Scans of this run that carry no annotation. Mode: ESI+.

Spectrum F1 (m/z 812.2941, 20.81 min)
<mass>642.095 184.072 613.235 570.591 542.923 556.051 151.146 729.383 192.189 208.980 315.183 570.192 796.490</mass>
<I>1000 498 106 80 75 75 68 50 49 46 46 45 44</I>

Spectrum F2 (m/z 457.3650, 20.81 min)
<mass>127.116 203.110 181.085 199.139 109.119 308.346 402.274 153.049 185.140 206.992 315.208 71.005 208.161 139.051 304.239 133.049 303.257 311.150 121.059 164.968</mass>
<I>1000 450 375 286 205 203 175 133 132 103 92 68 67 58 52 48 45 45 44 41</I>

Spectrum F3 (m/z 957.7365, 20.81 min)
<mass>571.416 409.406 456.804 823.112 643.769 813.425 340.376 750.934 437.104 309.826 447.445 593.470 171.018 424.915 671.570 629.559 876.425 133.175 598.412 278.104 457.694 673.244 481.031 521.320 679.652 885.541 319.685 483.350 100.069 439.360 398.683 247.859 360.113 297.157 587.315 579.713</mass>
<I>1000 296 142 142 136 129 120 120 115 112 110 109 107 104 102 101 101 101 97 96 92 91 91 89 87 87 85 85 85 84 81 81 79 78 77 77</I>

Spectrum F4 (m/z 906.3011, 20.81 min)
<mass>354.998 356.155 282.276 183.878 360.038 225.050 494.972 430.390 358.913 95.108 299.139 429.172 401.918 659.395 76.047 286.159 175.138 80.959 889.437 477.744 220.992 532.088 423.117 281.061 564.205 589.789 415.010 581.343 644.298 745.413 465.834 616.876 503.406 848.883 300.064 152.861</mass>
<I>1000 673 492 469 466 452 450 443 433 394 374 364 354 343 327 319 277 254 237 236 235 234 230 214 205 204 184 182 181 179 172 169 168 166 161 159</I>

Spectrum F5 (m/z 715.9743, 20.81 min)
<mass>426.813 510.902 578.876 468.917 384.728 514.914 605.885 483.738 399.737 441.958 542.860 356.976 184.113 511.401 591.914 564.828 489.830 440.883 484.874 400.737 536.830 533.950 499.923 547.858 212.230 398.939 121.033 495.937 531.938 479.925 494.867 546.651 397.896 398.405 477.784 672.087</mass>
<I>1000 825 728 725 604 590 364 351 278 269 269 228 199 195 181 178 173 163 150 141 124 114 105 96 92 91 83 82 78 77 77 76 72 70 69 68</I>

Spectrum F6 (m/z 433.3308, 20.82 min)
<mass>71.071 57.019 148.994 150.987 72.040 149.979 166.998 58.059 119.083 202.061 86.102 83.105 152.098 123.132 97.105 69.023 416.302 216.235 168.052 284.722 84.077 81.080 95.088 135.167 191.111 101.970 177.053 193.159 109.088 124.109 165.130 120.137 265.186 158.930 178.202 285.254</mass>
<I>1000 593 449 267 243 231 215 197 187 172 170 158 155 146 144 128 127 122 103 101 96 86 68 67 64 64 53 50 50 47 45 44 43 42 42 42</I>

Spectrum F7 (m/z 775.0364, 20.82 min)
<mass>510.052 577.920 541.889 714.840 604.917 425.884 467.784 383.863 513.872 399.906 482.826 590.974 551.952 184.073 355.784 590.657 524.888 466.778 514.995 494.930 253.264 440.883 525.911 512.780 510.769 225.048 441.784 471.829 296.206 536.868 526.301 591.695 564.261 312.762 382.386 440.534</mass>
<I>1000 817 745 674 654 648 604 523 492 345 307 279 262 232 229 221 196 194 190 180 177 170 155 142 141 139 136 135 129 127 126 125 123 118 113 112</I>

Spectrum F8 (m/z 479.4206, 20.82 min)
<mass>142.019 479.414 88.014 372.080 423.264 461.530 226.997 123.104 240.879</mass>
<I>1000 446 161 62 61 54 50 49 40</I>

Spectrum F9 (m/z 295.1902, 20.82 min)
<mass>225.087 73.060 91.042 226.984 56.983 95.075</mass>
<I>1000 238 228 163 150 43</I>

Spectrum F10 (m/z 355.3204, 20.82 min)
<mass>285.053 73.008 91.078 56.983 268.959 66.980 249.211 85.084 71.039 95.085 267.115 83.113 80.998 97.072 69.025 338.258 277.214 111.129 113.037 99.039 59.979 109.087 123.085 337.166 165.142 302.984</mass>
<I>1000 664 590 258 185 148 137 126 123 113 107 98 89 82 77 70 68 67 66 65 61 60 59 49 46 43</I>

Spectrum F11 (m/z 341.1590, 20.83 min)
<mass>91.022 99.054 72.963 325.014 323.278 285.190 271.215 95.105 71.019 85.094 81.068 56.964 97.084 92.974 188.954 281.064 83.093 69.014 54.918</mass>
<I>1000 864 353 221 152 129 117 100 99 77 73 66 54 51 48 45 43 42 41</I>

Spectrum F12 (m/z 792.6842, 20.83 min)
<mass>455.387 360.304 184.029 774.361 291.320 774.722 185.019 609.502 121.153</mass>
<I>1000 893 267 90 65 55 52 49 47</I>

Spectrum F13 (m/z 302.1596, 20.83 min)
<mass>99.077 101.953 213.116 54.950 202.258 141.068 123.069 109.088 81.059 93.008 57.005 162.975 283.999 95.026</mass>
<I>1000 169 153 97 88 88 86 65 51 47 45 45 43 40</I>

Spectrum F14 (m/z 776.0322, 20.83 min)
<mass>114.051 71.042 512.922 184.121 239.239 428.811 544.904 718.005 70.061 470.950 608.091 580.704 485.776 386.810 102.079 516.752 529.992 554.945 95.106 97.020 511.829 240.283 282.275 142.135 581.081 566.826 357.040 183.805 489.838 565.988 594.104 522.115 543.904 85.044 530.377 760.223</mass>
<I>1000 914 463 395 365 353 291 280 258 258 192 173 170 169 117 115 114 109 107 105 87 85 74 73 72 71 66 65 65 65 61 61 60 60 60 59</I>

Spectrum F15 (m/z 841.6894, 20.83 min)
<mass>409.348 455.369 183.986 409.751 654.018 537.373 441.055 185.075 363.414 239.197 695.745</mass>
<I>1000 456 290 88 83 60 55 51 49 48 43</I>

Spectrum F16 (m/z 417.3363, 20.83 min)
<mass>153.007 151.045 152.028 417.341 193.113 178.109 179.092 192.123 177.106 207.136 206.098 191.149 57.012 71.052 205.165 119.036 83.055 69.020 189.110 167.017 120.040 175.088 165.028 97.088 389.478 81.044 221.096 361.195 137.049 149.012 123.156 109.119 399.348 95.101 163.051 161.097</mass>
<I>1000 730 628 607 325 284 271 243 240 204 175 171 155 139 112 107 87 86 85 82 80 74 73 70 70 63 63 60 59 59 57 57 55 54 51 49</I>

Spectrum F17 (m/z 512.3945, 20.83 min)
<mass>123.157 80.992 138.112 85.083 452.263 477.322 89.065 132.970 184.062 67.022 494.404 56.059 459.346 116.044 368.263 57.996 68.995 107.033 202.001 239.128 453.483 74.997 365.390 109.006 125.119</mass>
<I>1000 342 329 270 162 129 127 99 78 69 64 64 58 58 57 55 52 52 52 51 46 44 44 42 40</I>

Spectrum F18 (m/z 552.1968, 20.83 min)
<mass>496.311 239.066 355.110 223.055 184.101 221.049 104.090 241.036 371.105 224.977 240.030 299.060 297.169 440.210 226.978 384.024 425.808 167.018 149.016 300.964 295.080 358.980 222.216 467.790 493.282 495.347 534.391 355.774 439.162 284.971 296.130 72.928 225.913 86.084 357.074 495.022</mass>
<I>1000 476 426 402 392 383 355 295 292 239 230 224 224 212 172 153 145 135 134 131 128 103 97 92 92 92 91 90 84 83 73 64 62 60 58 58</I>

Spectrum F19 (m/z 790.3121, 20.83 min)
<mass>455.342 360.364 774.362 184.113 476.047 95.054 156.057 520.139 489.965 491.266 535.089 609.603 83.117 121.146 534.712 138.114 774.826 490.312 519.722 69.027 590.090 707.519 295.032 293.194 96.994 253.012 455.782 733.452 521.994 438.066 86.043 183.008 322.091 360.029 485.028 619.908</mass>
<I>1000 780 591 526 442 279 152 124 123 115 105 104 97 90 89 89 85 80 70 69 64 62 60 59 57 56 55 54 53 51 51 49 48 47 46 45</I>

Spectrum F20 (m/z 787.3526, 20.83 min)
<mass>315.292 310.237 771.382 95.132 184.046 267.266 109.073 81.080 97.043 292.273</mass>
<I>1000 604 357 91 74 71 70 61 52 47</I>

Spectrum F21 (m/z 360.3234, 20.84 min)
<mass>305.152 229.074 129.046 163.063 249.031 343.252 123.028 95.096 56.919 185.060 301.360 81.010 109.041 212.959 135.124 294.953 105.024 151.071 82.981 68.946 137.078 121.130 141.995 221.219 54.947 319.200 115.040 215.001 149.099 71.015 161.069 287.033 157.031 325.195 153.156 227.149</mass>
<I>1000 951 833 700 564 544 453 446 427 400 399 292 279 262 241 231 229 224 222 219 216 207 196 184 183 176 158 157 155 154 150 149 142 135 135 135</I>

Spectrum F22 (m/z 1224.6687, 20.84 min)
<mass>455.319 455.751 449.320 792.509 792.199 798.423 972.567</mass>
<I>1000 128 115 97 88 48 47</I>

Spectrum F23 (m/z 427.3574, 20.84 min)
<mass>203.081 139.150 185.117 71.071 121.117 57.026 165.034</mass>
<I>1000 299 273 148 118 96 52</I>

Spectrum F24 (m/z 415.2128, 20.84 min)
<mass>151.093 152.066 177.083 191.090 178.105 192.067 205.104 206.134 119.097 120.123 165.065 71.052 57.013</mass>
<I>1000 491 351 268 227 207 203 183 127 88 60 54 53</I>

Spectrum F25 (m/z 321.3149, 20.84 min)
<mass>97.026 304.249 69.039 83.071 81.095 95.091 56.963 109.134 167.073 69.991 85.047 71.030 111.149 82.113 171.154 66.991 181.189 124.031 199.111 153.090 120.995 107.139 134.938 98.062 150.167 133.118 110.141 93.103 153.929 209.191 175.111 224.138 182.129 163.146 280.231 136.138</mass>
<I>1000 947 860 781 687 615 569 562 308 300 268 263 263 231 230 229 221 219 215 204 203 203 202 197 195 194 190 189 181 177 172 160 158 158 150 128</I>

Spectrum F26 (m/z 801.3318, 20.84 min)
<mass>615.126 328.275 184.009 614.071 109.082 267.288 80.987 97.097 784.300 614.523 615.716 618.647 556.975 184.971 85.083 111.131 558.161 123.148 124.044 557.781 146.878 137.052 266.296 71.067 586.068 783.684 588.952 651.720 68.928</mass>
<I>1000 593 590 466 208 200 183 160 144 137 133 126 109 95 89 87 82 82 74 72 64 64 64 60 57 52 50 44 42</I>

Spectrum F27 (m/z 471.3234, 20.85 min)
<mass>415.299 359.070 453.360</mass>
<I>1000 233 61</I>

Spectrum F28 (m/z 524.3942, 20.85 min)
<mass>183.959 104.124 506.442 83.099 100.086 182.093 86.093</mass>
<I>1000 727 205 87 85 83 52</I>

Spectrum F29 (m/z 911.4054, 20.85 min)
<mass>142.086 368.299 88.102 610.028 542.887 483.226 539.079 725.457 838.727 531.797 357.997 467.801 730.227 886.046 613.583 765.093</mass>
<I>1000 281 173 53 53 51 50 50 47 45 45 45 44 43 43 41</I>

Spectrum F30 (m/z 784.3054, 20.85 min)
<mass>184.080 328.203 97.108 267.273 81.029 109.133 123.112 83.000 85.088 137.119 111.095</mass>
<I>1000 224 123 118 110 83 67 60 44 44 43</I>

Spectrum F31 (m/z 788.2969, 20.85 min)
<mass>310.249 315.346 95.078 314.360 267.313 184.110 771.384 109.088 97.119 81.064 83.034 249.223 123.127 292.284 169.081</mass>
<I>1000 263 153 136 128 99 90 87 85 82 66 53 47 46 42</I>

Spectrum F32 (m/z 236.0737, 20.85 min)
<mass>218.963 140.954 95.058 57.019 180.143 103.992 56.087 179.142 105.022 133.096 171.111 77.005 58.905 73.970 190.163 106.965 135.011 178.133 194.016 207.920 159.028 218.128</mass>
<I>1000 513 467 420 371 259 127 124 123 105 100 83 67 63 57 51 51 46 44 44 43 43</I>

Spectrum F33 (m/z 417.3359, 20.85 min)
<mass>153.007 154.055 193.032 56.919 152.052 178.984 151.013 383.470 71.036 194.092 207.183 97.116 362.218 86.015 81.070 85.055 69.031 142.047 192.087 165.019 109.090 166.966 175.083 166.028 137.076 176.039 177.039 163.009 95.082 119.120 180.028 390.463 120.030 372.333 202.224 189.069</mass>
<I>1000 401 259 198 196 192 183 166 142 138 117 111 91 88 88 88 87 84 81 81 79 76 72 68 67 66 66 64 61 59 56 49 47 45 45 45</I>

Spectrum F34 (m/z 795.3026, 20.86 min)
<mass>113.993 71.019 184.068 239.148 777.516 305.956 201.040 122.981 70.007 564.135 489.787 303.153 441.282 658.981 407.890 363.185 519.484 654.380 561.754 105.053 227.166 706.603 319.082 746.232 506.680 490.272 368.284 137.062 594.035 109.114 422.980 662.201 778.017 428.803 329.104 460.971</mass>
<I>1000 742 347 287 198 191 158 153 116 112 104 101 93 91 84 84 75 73 73 72 71 69 69 67 66 66 64 64 61 61 60 60 57 57 56 56</I>

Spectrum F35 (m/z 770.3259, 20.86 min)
<mass>490.130 316.291 315.300 314.331 534.092 184.095 268.253 294.229 97.131 83.083 69.013 239.099 299.090 225.072 221.064 73.973 111.118 167.042 149.018 85.055 70.957 590.132 109.042</mass>
<I>1000 726 712 295 280 279 268 209 204 198 170 146 115 103 94 74 67 52 52 47 45 42 41</I>

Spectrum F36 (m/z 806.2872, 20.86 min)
<mass>184.004 109.122 489.855 533.968 94.982 97.093 80.951 788.389 490.237 623.526 83.067 311.270 747.546 98.111 111.052 310.176 770.186 170.145 123.046 266.242 548.166 86.036 73.963 222.229 544.574 104.115 355.777 788.066 292.199 469.971 308.185</mass>
<I>1000 372 315 282 242 236 236 202 195 188 187 148 125 101 94 93 93 88 88 72 62 59 56 55 51 50 50 47 43 41 40</I>

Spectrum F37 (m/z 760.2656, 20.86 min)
<mass>239.237 184.085 282.275 70.950 114.106 359.029 95.115 238.294 286.099 83.064 299.056 281.939 73.066 264.166 287.196 148.986 554.941 283.098 281.009 476.051 574.080 301.045 109.114 355.010 224.939 300.006 361.031 284.827 184.942 443.773 123.067 91.061</mass>
<I>1000 965 836 194 192 183 140 129 110 107 80 75 75 71 69 66 65 62 61 56 53 53 49 49 48 48 46 45 44 44 42 41</I>

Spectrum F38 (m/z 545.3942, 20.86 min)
<mass>183.990 104.034 527.426 472.281 528.401 485.269 135.039 489.261 105.122 471.213 108.967 86.021 481.310 486.017 123.033 119.008 443.179 57.067 147.036 80.993 127.040 433.342 106.974 399.028 503.382 510.290 185.036 397.016 110.982 486.458 425.258 509.457 97.111 408.298 165.024 98.975</mass>
<I>1000 861 364 325 211 153 140 130 127 124 113 112 100 99 98 91 85 78 78 77 76 75 75 74 70 64 64 64 63 61 59 58 58 58 57 56</I>

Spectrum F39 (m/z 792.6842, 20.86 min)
<mass>456.356 455.431 184.013 361.258 360.344 361.661 441.473 758.201 245.888 85.941 163.103 368.291 735.250 235.030 423.380 455.866 689.606 104.090 188.145 681.538 747.432 335.315 595.128 477.017 83.064 563.495 438.398 641.519 155.180 401.489 271.031 519.656 564.089 426.487 68.919 209.110</mass>
<I>1000 521 516 486 371 233 210 194 142 139 138 137 136 109 97 96 90 89 85 79 78 78 78 76 76 71 69 67 67 66 66 64 63 58 57 57</I>

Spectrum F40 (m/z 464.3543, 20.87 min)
<mass>150.984 361.057 408.417 131.045 430.975 149.072 91.015 169.021 341.187 342.965 74.020 358.872 359.952 167.024 446.276 128.967 96.948 123.061 171.135 429.034 447.206 72.977 227.049 82.956 71.013 202.014 225.115 177.070 285.187 404.296 81.040</mass>
<I>1000 812 205 189 163 143 123 118 115 106 96 88 85 82 79 76 65 63 62 60 59 58 58 53 52 47 44 43 41 41 41</I>

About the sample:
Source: Homo sapiens
MS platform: Orbitrap Eclipse
Material: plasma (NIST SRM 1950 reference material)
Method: MS/MS in quadrupole linear ion trap
Data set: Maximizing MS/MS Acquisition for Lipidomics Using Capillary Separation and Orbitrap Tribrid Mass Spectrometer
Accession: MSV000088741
